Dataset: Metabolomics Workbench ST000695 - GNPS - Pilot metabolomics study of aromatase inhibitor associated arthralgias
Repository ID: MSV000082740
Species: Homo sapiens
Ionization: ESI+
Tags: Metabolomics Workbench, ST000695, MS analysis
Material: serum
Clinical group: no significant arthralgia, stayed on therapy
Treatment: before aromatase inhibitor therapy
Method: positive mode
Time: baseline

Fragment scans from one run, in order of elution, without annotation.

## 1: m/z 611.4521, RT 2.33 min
Ion m/z	relative abundance
295.194	100
551.434	96
313.205	42
576.472	26
594.482	17
355.218	13
569.451	12
558.462	12
331.213	4
540.450	3
280.233	3
404.367	3
522.434	3
279.230	3
551.246	2
392.369	2
277.213	2
548.461	2
295.005	2

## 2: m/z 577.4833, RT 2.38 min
Ion m/z	relative abundance
577.482	100
532.276	76
559.471	28
119.086	23
398.205	9
120.089	9
263.127	7
531.271	6
264.131	6
541.459	6
391.354	5
195.036	5
133.065	5
412.185	4
397.201	3
457.184	3
435.347	3
375.365	3
411.181	2
523.457	2
279.231	2
185.117	2

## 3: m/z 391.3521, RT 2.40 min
Ion m/z	relative abundance
391.354	100
149.024	82
59.063	35
167.034	10
197.044	10
328.266	9
196.038	8
195.036	8
374.244	7
331.236	6
331.151	6
373.060	6
356.282	6
374.288	5
279.156	4
295.202	4
116.967	4
177.088	3
113.133	3
286.215	3
235.144	3
71.088	3

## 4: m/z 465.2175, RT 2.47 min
Ion m/z	relative abundance
331.149	100
235.148	96
220.126	30
237.164	22
223.148	18
281.105	14
225.071	8
119.084	7
299.118	6
313.138	5
251.147	5
331.108	4
197.068	4
236.118	4
197.079	3
234.139	2
179.081	2

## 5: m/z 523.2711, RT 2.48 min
Ion m/z	relative abundance
523.271	100
403.214	36
184.072	13
59.061	10
185.072	5
331.150	5
481.247	4
104.110	4
185.084	4
195.039	2

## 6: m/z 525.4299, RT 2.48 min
Ion m/z	relative abundance
184.074	100
507.364	54
185.076	26
104.108	24
105.111	6
125.000	6
342.309	6
523.693	4
86.098	4
448.292	3
258.111	3

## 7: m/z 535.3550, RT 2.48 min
Ion m/z	relative abundance
535.357	100
524.381	15
506.372	8
184.074	6
104.107	6
506.355	6
507.367	5
487.284	5
195.034	3
524.357	2
116.965	2
342.309	1
356.205	1
185.075	1

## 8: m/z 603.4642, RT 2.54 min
Ion m/z	relative abundance
321.211	100
603.464	87
339.220	32

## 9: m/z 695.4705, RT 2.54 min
Ion m/z	relative abundance
554.337	100
695.475	75
635.443	40
262.095	24
554.366	9
104.106	9
104.112	6

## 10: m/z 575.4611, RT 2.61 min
Ion m/z	relative abundance
515.241	100
575.469	28
557.456	12
232.983	10
250.993	5
533.256	2
461.368	2
403.352	2

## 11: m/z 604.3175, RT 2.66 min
Ion m/z	relative abundance
604.316	100
321.212	13
322.212	10
340.228	6
546.354	5
339.216	5
487.279	2
339.230	1
119.083	1
602.384	1
569.344	1
569.472	1
531.286	1
440.164	1

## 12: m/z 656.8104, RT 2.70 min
Ion m/z	relative abundance
639.312	100
583.248	40
637.305	20
527.181	11
582.247	10
581.247	7
526.184	4
656.809	4
640.315	3
638.309	3
654.325	3
525.180	2
394.089	2

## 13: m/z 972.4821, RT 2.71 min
Ion m/z	relative abundance
637.305	100
654.333	26
972.484	17
581.242	13

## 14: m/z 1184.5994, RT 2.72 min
Ion m/z	relative abundance
531.275	100
1184.596	37
548.300	11
637.307	9
397.203	5
581.242	3
411.181	3
119.087	2

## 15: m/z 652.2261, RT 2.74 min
Ion m/z	relative abundance
635.290	100
184.071	4
579.230	3
637.338	3
523.148	2

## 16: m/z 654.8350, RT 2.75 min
Ion m/z	relative abundance
637.304	100
581.243	75
638.312	37
525.181	24
582.248	12
337.025	8
393.087	8
469.119	5
526.183	2

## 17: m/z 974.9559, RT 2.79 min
Ion m/z	relative abundance
637.305	100
974.962	75
659.287	69
654.332	23
638.311	22
639.313	20
581.243	15
640.312	8
655.328	5
656.336	4
582.248	4
583.246	3
966.436	3

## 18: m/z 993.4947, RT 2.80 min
Ion m/z	relative abundance
637.303	100
695.356	90
638.311	57
696.358	47
993.506	31
654.323	12
659.289	9
655.335	8
696.393	8
581.248	7
582.232	7
661.321	6
654.352	6
957.525	4
683.369	4
660.287	4
582.246	3
933.254	3
581.217	3
724.365	3
59.063	3
675.262	2

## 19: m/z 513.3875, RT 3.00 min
Ion m/z	relative abundance
513.390	100
504.883	35
384.241	17
453.189	7
89.060	6
408.976	5
390.986	5
504.864	5
496.383	5
496.401	4
133.085	3
133.093	3
177.107	3
177.118	2
397.237	2
393.132	2
73.067	2
321.219	2
453.213	1
89.068	1

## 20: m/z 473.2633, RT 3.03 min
Ion m/z	relative abundance
473.260	100
59.061	25
195.033	24
279.091	15

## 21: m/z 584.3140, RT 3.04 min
Ion m/z	relative abundance
539.256	100
584.316	94
159.081	24
483.196	15
567.435	10
175.013	7
231.077	6
133.088	5
131.085	4
195.037	3
372.054	3
253.129	3
107.048	2
371.230	2
373.095	2
117.070	2

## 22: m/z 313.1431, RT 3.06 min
Ion m/z	relative abundance
149.024	100
91.056	100
313.147	52
205.085	45
295.222	9
119.090	8
295.203	8
118.085	4
65.040	4
240.133	3
59.063	3

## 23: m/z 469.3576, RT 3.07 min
Ion m/z	relative abundance
469.359	100
460.847	42
434.366	23
133.086	19
416.356	14
452.369	13
149.023	12
340.210	11
89.061	9
406.376	8
452.271	7
177.112	7
452.393	5
284.176	5
59.062	5
195.043	4
136.120	3
294.253	3
116.970	3
117.092	3
261.149	3
99.122	2

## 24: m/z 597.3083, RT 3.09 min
Ion m/z	relative abundance
597.306	100
59.063	12
562.484	11
537.280	8
580.504	8
579.491	6
544.466	5
455.129	5
195.034	5
281.249	4
562.508	3
404.367	3
561.481	3
580.485	2
263.233	2
279.227	2
421.227	2
595.560	2
555.271	2
319.218	1
219.172	1
555.293	1

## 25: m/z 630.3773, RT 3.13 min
Ion m/z	relative abundance
630.381	100
531.274	57
100.113	17
119.084	8
397.199	8
263.130	3
411.185	3
83.086	2
235.144	2
133.067	1
261.115	1
411.200	1

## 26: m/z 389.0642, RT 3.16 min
Ion m/z	relative abundance
195.035	100
116.968	28
371.055	25
389.069	7
134.979	3

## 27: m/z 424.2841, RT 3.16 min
Ion m/z	relative abundance
424.280	100
323.230	46
237.150	27
266.151	14
149.032	10
239.152	9
407.344	7
96.992	6
407.326	5
222.120	4
89.060	3
341.237	2
230.246	2

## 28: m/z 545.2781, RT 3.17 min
Ion m/z	relative abundance
435.167	100
545.286	45
229.002	37
183.041	18
379.102	16
435.195	7
415.204	4
441.170	2

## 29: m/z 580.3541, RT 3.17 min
Ion m/z	relative abundance
195.036	100
580.356	21
116.969	10
563.458	6
539.222	3
563.418	2
562.465	2

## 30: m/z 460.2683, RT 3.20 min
Ion m/z	relative abundance
460.271	100
425.324	59
400.197	50
323.221	37
415.218	27
119.084	27
363.318	23
400.254	20
407.388	14
225.155	11
219.172	11
281.134	10
313.284	8
363.305	8
266.179	7
415.208	6
383.286	6
380.360	6
323.235	5
119.094	4
313.266	3
95.093	1
